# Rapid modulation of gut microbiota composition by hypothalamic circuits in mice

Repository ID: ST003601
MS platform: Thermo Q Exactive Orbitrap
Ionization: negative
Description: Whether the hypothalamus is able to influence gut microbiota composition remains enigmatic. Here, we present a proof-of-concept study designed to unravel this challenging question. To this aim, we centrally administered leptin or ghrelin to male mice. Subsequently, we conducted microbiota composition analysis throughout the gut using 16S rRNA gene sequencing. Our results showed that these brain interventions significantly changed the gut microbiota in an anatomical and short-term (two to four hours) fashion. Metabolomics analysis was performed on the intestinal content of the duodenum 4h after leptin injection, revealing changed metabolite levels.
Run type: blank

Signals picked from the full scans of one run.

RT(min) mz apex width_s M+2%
23.52 213.9116 5.1e4 29 -
23.52 104.0363 4.4e4 19 -
23.52 142.9830 3.0e4 35 -
23.57 248.9604 1.1e5 193 -
23.57 96.9612 5.2e4 55 -
23.57 279.2329 4.0e4 42 -
23.62 182.9970 8.4e4 51 -
23.62 117.0571 4.3e4 109 -
23.62 248.8871 4.2e4 32 -
23.78 277.9064 6.0e4 67 -
23.78 113.0006 5.8e4 87 -
23.78 328.9040 5.2e4 64 -
23.78 148.9401 4.3e4 39 -
23.84 146.9245 1.3e5 39 -
23.84 235.9265 6.6e4 58 -
23.84 172.8312 4.5e4 42 -
23.84 249.8920 4.5e4 55 -
23.84 193.8543 4.0e4 29 -
23.84 262.9114 3.6e4 26 -
23.89 209.9197 1.3e5 67 -
23.89 211.9144 9.5e4 135 -
23.89 92.0351 6.3e4 106 -
23.94 247.8924 1.5e5 87 -
23.94 194.9250 1.4e5 55 -
23.94 168.8372 5.6e4 45 -
23.94 88.0045 5.3e4 55 -
23.94 136.8958 5.1e4 58 -
23.94 190.9503 4.7e4 45 -
23.94 197.9071 4.7e4 26 -
24.00 90.9936 1.4e5 52 -
24.00 260.9160 9.4e4 48 -
24.00 170.8343 9.3e4 39 -
24.00 246.8951 5.5e4 64 -
24.00 148.9198 5.2e4 48 -
24.00 244.8966 5.0e4 61 -
24.00 453.3049 4.8e4 55 -
24.00 115.0161 4.3e4 93 -
24.00 163.9147 3.4e4 23 -
24.05 228.9049 1.1e5 48 -
24.05 63.9925 8.9e4 45 -
24.05 109.0420 6.4e4 645 -
24.05 187.8730 6.2e4 16 -
24.05 245.9027 4.7e4 68 -
24.05 181.9186 3.5e4 23 -
24.16 179.0573 4.1e4 42 -
24.21 104.0363 5.0e4 55 -
24.21 174.0417 4.3e4 29 -
24.21 143.0725 3.9e4 42 -
24.21 90.9116 3.9e4 51 -
24.21 148.0449 3.8e4 23 -
24.21 165.8376 3.0e4 16 -
24.27 146.9732 7.3e4 80 -
24.27 137.0256 6.4e4 315 -
24.27 270.9350 6.0e4 119 -
24.32 115.0050 3.7e4 45 -
24.37 313.2382 6.6e4 48 -
24.43 187.0986 4.7e4 80 -
24.43 194.1043 4.6e4 119 -
24.43 192.8564 4.3e4 13 -
24.43 137.0368 3.8e4 55 -
24.43 162.9835 3.1e4 32 -
24.48 136.0358 5.3e4 115 -
24.48 255.9220 3.9e4 42 -
24.54 128.8793 3.8e4 64 -
24.59 130.0885 1.1e5 13 -
24.59 103.0410 1.1e5 234 -
24.59 91.9908 7.4e4 167 -
24.59 96.9703 5.0e4 45 -
24.59 199.8055 4.3e4 26 -
24.59 155.8754 3.8e4 26 -
24.64 210.9505 3.9e4 48 -
24.70 229.0055 8.2e4 35 -
24.70 343.8942 5.1e4 96 -
24.70 262.9110 3.7e4 19 -
24.70 317.8306 3.2e4 35 -
24.75 275.9058 9.1e4 55 -
24.75 90.9882 6.7e4 61 -
24.75 240.9111 6.2e4 93 -
24.75 181.9480 4.3e4 51 -
24.75 241.9896 4.0e4 26 -
24.80 91.0976 4.2e4 42 -
24.80 181.0378 3.3e4 35 -
24.86 229.0059 8.2e4 26 -
24.86 279.2329 5.5e4 51 -
24.86 257.9190 3.1e4 19 -
24.91 191.8629 4.6e4 164 -
24.91 333.9381 4.0e4 19 -
24.96 91.0146 1.3e5 26 -
24.96 91.0185 6.3e4 122 -
24.96 124.9109 3.3e4 16 -
25.02 245.9034 3.9e4 55 -
25.12 189.8707 7.3e4 61 -
25.12 88.9886 4.6e4 51 -
25.12 192.8563 3.2e4 38 -
25.12 159.9663 2.9e4 26 -
25.18 128.8793 4.8e4 118 -
25.18 194.1040 3.2e4 26 -
25.23 187.8708 9.8e4 51 -
25.23 82.9466 4.1e4 93 -
25.23 197.9071 2.8e4 26 -
25.28 210.9506 3.7e4 74 -
25.34 117.0571 4.0e4 32 -
25.34 184.9030 3.8e4 157 -
25.39 91.0148 1.2e5 16 -
25.39 91.0215 8.8e4 77 -
25.39 242.8994 5.8e4 64 -
25.39 292.8960 5.3e4 119 -
25.39 62.9853 4.2e4 29 -
25.44 303.2329 6.3e4 339 -
25.44 238.9320 5.6e4 58 -
25.44 191.8631 5.2e4 147 -
25.44 183.8492 4.2e4 96 -
25.44 159.0674 3.5e4 16 -
25.50 239.9039 1.4e5 141 -
25.50 229.0048 9.6e4 32 -
25.50 326.9036 5.2e4 148 -
25.50 243.0095 3.1e4 48 -
25.55 197.8528 1.2e5 83 -
25.55 195.8559 1.1e5 74 -
25.55 170.8851 9.7e4 195 -
25.55 316.9105 3.6e4 32 -
25.60 210.8679 6.6e4 77 -
25.60 199.8505 6.6e4 80 -
25.60 211.9471 6.6e4 58 -
25.66 92.9755 1.1e5 385 -
25.66 195.9066 9.9e4 150 -
25.66 163.9300 4.3e4 240 -
25.66 246.8951 3.6e4 45 -
25.66 164.0725 3.0e4 48 -
25.66 467.3013 2.9e4 29 -
25.66 183.0562 2.6e4 38 -
25.71 214.8917 8.7e4 186 -
25.71 101.0255 4.4e4 38 -
25.71 403.3069 3.5e4 16 -
25.71 249.9219 3.5e4 32 -
25.76 157.8844 8.2e4 122 -
25.76 188.9338 5.0e4 99 -
25.76 310.9317 2.9e4 22 -
25.82 124.8924 1.3e5 103 -
25.82 146.9731 7.6e4 71 -
25.82 192.8563 5.4e4 35 -
25.82 174.8296 3.6e4 58 -
25.87 214.9541 5.8e4 375 -
25.87 190.0189 5.1e4 64 -
25.87 157.9718 4.5e4 29 -
25.87 193.0362 3.9e4 22 -
25.87 780.2184 3.7e4 22 -
25.98 182.9829 1.5e5 26 -
25.98 168.8372 1.1e5 106 -
25.98 213.9173 9.5e4 119 -
25.98 172.8312 8.4e4 115 -
25.98 272.9118 4.6e4 189 -
25.98 118.9054 4.3e4 29 -
25.98 201.8487 2.8e4 22 -
26.03 240.9110 1.0e5 173 -
26.03 183.0052 3.6e4 38 -
26.08 92.0351 5.6e4 38 -
26.14 90.9944 1.2e5 74 -
26.14 187.8531 9.8e4 221 -
26.14 192.0675 4.3e4 61 -
26.14 117.0571 4.2e4 93 -
26.19 91.0160 8.5e4 35 -
26.19 172.9423 4.9e4 38 -
26.24 96.9704 5.5e4 48 -
26.24 282.8409 4.0e4 83 -
26.24 375.2756 2.9e4 77 -
26.30 172.8688 9.6e4 125 -
26.30 125.8742 4.1e4 160 -
26.35 165.0428 8.8e4 19 -
26.35 265.8506 5.3e4 80 -
26.35 188.8586 4.3e4 250 -
26.35 245.9022 4.0e4 42 -
26.35 221.8428 4.0e4 54 -
26.35 152.9970 3.7e4 35 -
26.40 188.9501 6.7e4 151 -
26.40 258.8189 4.3e4 54 -
26.40 155.8754 3.5e4 29 -
26.51 187.9351 6.2e4 150 -
26.51 149.9988 4.0e4 45 -
26.51 165.8378 3.5e4 22 -
26.56 126.8822 7.4e4 131 -
26.56 142.9829 5.3e4 150 -
26.56 248.8870 5.0e4 218 -
26.56 112.0417 4.6e4 48 -
26.56 326.9034 4.5e4 45 -
26.56 267.8474 4.2e4 48 -
26.56 245.9035 4.0e4 42 -
26.56 179.0574 3.6e4 45 -
26.62 84.0096 5.3e4 112 -
26.62 236.9535 4.2e4 35 -
26.67 182.9807 1.5e5 99 -
26.67 163.8739 1.1e5 221 -
26.67 146.9610 1.0e5 195 -
26.67 92.0107 1.0e5 99 -
26.67 131.0726 7.6e4 35 -
26.67 213.9115 6.2e4 192 -
26.67 256.8219 5.0e4 42 -
26.67 84.9912 4.4e4 38 -
26.67 196.9477 2.8e4 29 -
26.72 315.8334 1.2e5 131 -
